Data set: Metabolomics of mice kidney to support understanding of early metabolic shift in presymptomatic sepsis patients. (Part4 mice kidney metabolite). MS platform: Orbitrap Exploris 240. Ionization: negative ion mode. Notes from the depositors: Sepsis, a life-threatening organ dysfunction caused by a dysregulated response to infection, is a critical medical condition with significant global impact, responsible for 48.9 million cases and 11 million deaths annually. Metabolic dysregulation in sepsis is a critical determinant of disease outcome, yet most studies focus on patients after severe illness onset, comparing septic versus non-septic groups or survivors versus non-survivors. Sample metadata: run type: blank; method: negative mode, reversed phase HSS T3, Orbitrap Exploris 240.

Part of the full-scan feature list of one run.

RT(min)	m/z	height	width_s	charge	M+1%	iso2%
6.69	238.875	2.1e5	84	-	-	-
6.71	148.879	2.1e5	83	-	-	-
6.75	233.861	1.5e5	62	-	-	-
6.76	100.934	8.2e5	5	-	-	-
6.76	224.895	2.2e5	61	-	-	-
6.79	145.931	1.3e6	19	-	-	-
6.79	203.886	1.6e5	58	-	-	-
6.80	227.894	5.4e5	101	1	5	-
6.84	186.114	3.5e5	3	1	13	-
6.85	68.996	1.1e6	19	-	-	-
6.86	248.887	1.4e5	70	-	-	-
6.87	193.877	2.0e5	54	-	-	-
6.87	185.845	1.9e5	55	-	-	-
6.91	68.996	1.2e6	5	-	-	-
6.92	243.890	1.7e5	62	-	-	-
6.92	149.887	1.6e5	35	-	-	-
6.96	100.934	5.7e5	5	-	-	-
7.01	68.996	1.3e6	4	-	-	-
7.02	100.934	1.1e6	7	-	-	-
7.02	173.082	2.8e5	3	-	-	-
7.02	119.908	1.9e5	19	-	-	-
7.02	244.985	1.8e5	4	-	-	-
7.12	145.931	1.2e6	19	-	-	-
7.18	100.934	1.0e6	9	-	-	-
7.18	239.093	1.8e5	3	-	-	-
7.21	68.996	1.5e6	12	-	-	-
7.23	298.943	8.7e5	3	-	-	-
7.24	138.020	9.3e5	4	1	5	-
7.24	211.098	2.2e5	4	-	-	-
7.27	100.934	1.4e6	7	-	-	-
7.27	309.963	2.3e5	3	-	-	-
7.28	187.098	2.9e6	3	1	9	-
7.28	339.956	1.9e5	3	-	-	-
7.28	223.028	1.7e5	3	-	-	-
7.32	171.103	6.2e5	3	1	11	-
7.33	348.051	1.5e5	3	-	-	-
7.35	145.931	9.7e5	9	-	-	-
7.36	214.145	1.7e5	3	-	-	-
7.38	412.207	1.5e6	3	1	17	-
7.38	361.209	9.1e5	3	1	17	-
